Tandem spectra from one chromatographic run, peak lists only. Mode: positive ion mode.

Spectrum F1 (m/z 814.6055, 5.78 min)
    184.0737 | 13
    756.5530 | 100
    814.6015 | 24

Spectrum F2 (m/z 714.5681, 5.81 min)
    184.0735 | 33
    542.4926 | 19
    573.4895 | 43
    666.4844 | 34
    703.5760 | 100

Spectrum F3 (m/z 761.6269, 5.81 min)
    184.0738 | 27
    703.5756 | 100
    761.6214 | 18

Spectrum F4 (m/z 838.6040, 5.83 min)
    184.0740 | 12
    780.5540 | 100
    838.6053 | 21

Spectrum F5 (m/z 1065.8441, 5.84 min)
    184.0724 | 14
    666.4866 | 12
    685.5642 | 3
    703.5759 | 100
    725.5565 | 67
    1065.8418 | 58

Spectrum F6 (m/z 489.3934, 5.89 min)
    165.0845 | 5
    177.0885 | 15
    191.1444 | 8
    221.1414 | 10
    345.2835 | 6
    383.3639 | 5
    403.3899 | 10
    429.3726 | 100
    472.3442 | 14
    489.4002 | 99

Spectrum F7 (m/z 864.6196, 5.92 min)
    184.0734 | 10
    806.5677 | 100
    864.6210 | 28

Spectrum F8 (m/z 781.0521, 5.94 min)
    125.0005 | 5
    184.0739 | 100
    756.5543 | 5
    757.5556 | 4
    778.5297 | 4
    779.5432 | 7

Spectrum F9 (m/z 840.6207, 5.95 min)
    184.0731 | 12
    782.5667 | 100
    840.6185 | 25

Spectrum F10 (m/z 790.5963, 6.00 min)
    184.0733 | 29
    369.3518 | 100
    404.3889 | 37
    607.4685 | 13
    649.5201 | 20
    692.4984 | 5
    731.4607 | 13
    732.5513 | 70
    751.5709 | 20
    752.5739 | 18

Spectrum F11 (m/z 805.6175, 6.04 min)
    146.9809 | 6
    184.0731 | 34
    600.5062 | 13
    621.4825 | 13
    622.4871 | 79
    745.4738 | 11
    746.4770 | 100
    782.5681 | 8

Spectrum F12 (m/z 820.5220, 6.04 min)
    162.9553 | 1
    184.0735 | 4
    637.4491 | 1
    732.5534 | 1
    733.5558 | 11
    761.4487 | 13
    820.5289 | 100

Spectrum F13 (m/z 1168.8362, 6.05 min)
    725.5620 | 7
    727.5531 | 11
    751.5533 | 6
    769.4822 | 4
    804.5436 | 16
    805.5426 | 7
    828.5381 | 6
    828.5547 | 15
    832.5977 | 4
    1168.8287 | 100

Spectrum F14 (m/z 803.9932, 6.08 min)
    184.0739 | 41
    413.2711 | 3
    758.5640 | 4
    782.5639 | 74
    783.5723 | 100
    784.5736 | 31

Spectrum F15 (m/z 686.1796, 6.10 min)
    207.0328 | 7
    223.0635 | 13
    266.9998 | 9
    281.0515 | 31
    297.0824 | 11
    341.0195 | 6
    355.0703 | 75
    371.1011 | 39
    429.0898 | 16
    686.1808 | 100

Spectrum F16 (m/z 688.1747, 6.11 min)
    281.0507 | 12
    283.0487 | 9
    355.0703 | 21
    356.0710 | 13
    357.0683 | 27
    371.1021 | 12
    372.1028 | 7
    373.1004 | 15
    431.0866 | 8
    688.1779 | 100

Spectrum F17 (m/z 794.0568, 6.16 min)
    184.0730 | 43
    621.4863 | 20
    622.4850 | 10
    745.4769 | 15
    746.4802 | 13
    758.5729 | 9
    780.5431 | 5
    782.5665 | 100
    783.5690 | 90
    794.0571 | 39

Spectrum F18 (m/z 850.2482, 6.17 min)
    266.9992 | 6
    281.0516 | 13
    341.0175 | 15
    355.0703 | 54
    371.1013 | 40
    429.0885 | 21
    445.1205 | 25
    503.1069 | 8
    815.2110 | 22
    850.2479 | 100

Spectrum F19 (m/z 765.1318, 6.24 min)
    579.5323 | 36
    580.5392 | 26
    623.5035 | 96
    624.5076 | 100

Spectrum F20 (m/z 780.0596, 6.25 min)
    184.0733 | 56
    185.0766 | 6
    597.4854 | 5
    721.4771 | 6
    758.5694 | 80
    759.5720 | 100
    760.5740 | 44

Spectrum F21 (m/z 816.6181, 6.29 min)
    184.0738 | 14
    758.5689 | 100
    816.6113 | 32

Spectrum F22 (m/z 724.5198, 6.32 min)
    337.2751 | 21
    359.2584 | 2
    360.2622 | 2
    361.2691 | 2
    388.2620 | 9
    574.3193 | 2
    583.5086 | 39
    668.3447 | 2
    706.5046 | 2
    724.5245 | 100

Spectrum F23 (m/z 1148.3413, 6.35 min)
    184.0753 | 13
    692.5681 | 5
    721.4678 | 7
    746.5533 | 7
    754.5497 | 4
    758.5643 | 100
    759.5512 | 6
    780.5488 | 100
    784.5819 | 18
    785.5875 | 4

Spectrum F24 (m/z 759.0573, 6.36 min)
    125.0010 | 4
    184.0740 | 100

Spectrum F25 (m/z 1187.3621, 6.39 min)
    184.0728 | 11
    758.5706 | 13
    780.5549 | 10
    782.5576 | 10
    784.5797 | 78
    785.5842 | 12
    806.5639 | 100
    807.5696 | 20
    808.5836 | 27
    1187.3530 | 95

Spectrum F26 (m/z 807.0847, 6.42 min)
    146.9815 | 8
    184.0736 | 100
    601.5163 | 24
    623.4992 | 95
    624.5106 | 9
    747.4895 | 100
    748.4936 | 18
    784.5820 | 12
    785.5793 | 12
    786.5940 | 15

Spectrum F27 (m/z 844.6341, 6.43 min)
    184.0734 | 10
    785.5894 | 14
    786.5914 | 100
    806.5630 | 5
    844.6390 | 34

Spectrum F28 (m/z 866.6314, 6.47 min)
    184.0730 | 12
    808.5812 | 100
    866.6288 | 32

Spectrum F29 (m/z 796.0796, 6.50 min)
    184.0742 | 100
    185.0784 | 5
    623.5024 | 14
    624.5034 | 11
    747.4879 | 16
    748.4869 | 8
    766.5693 | 12
    784.5817 | 88
    785.5858 | 82
    796.0712 | 42

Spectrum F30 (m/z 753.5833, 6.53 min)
    570.5195 | 15
    694.5091 | 26
    753.5840 | 100

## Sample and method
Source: Rattus norvegicus
Study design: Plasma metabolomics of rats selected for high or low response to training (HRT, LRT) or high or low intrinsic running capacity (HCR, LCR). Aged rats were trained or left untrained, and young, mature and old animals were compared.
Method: RP LC-QTOF
Material: plasma
Data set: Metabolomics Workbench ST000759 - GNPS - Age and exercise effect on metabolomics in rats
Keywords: Metabolomics Workbench, ST000759, MS analysis
MassIVE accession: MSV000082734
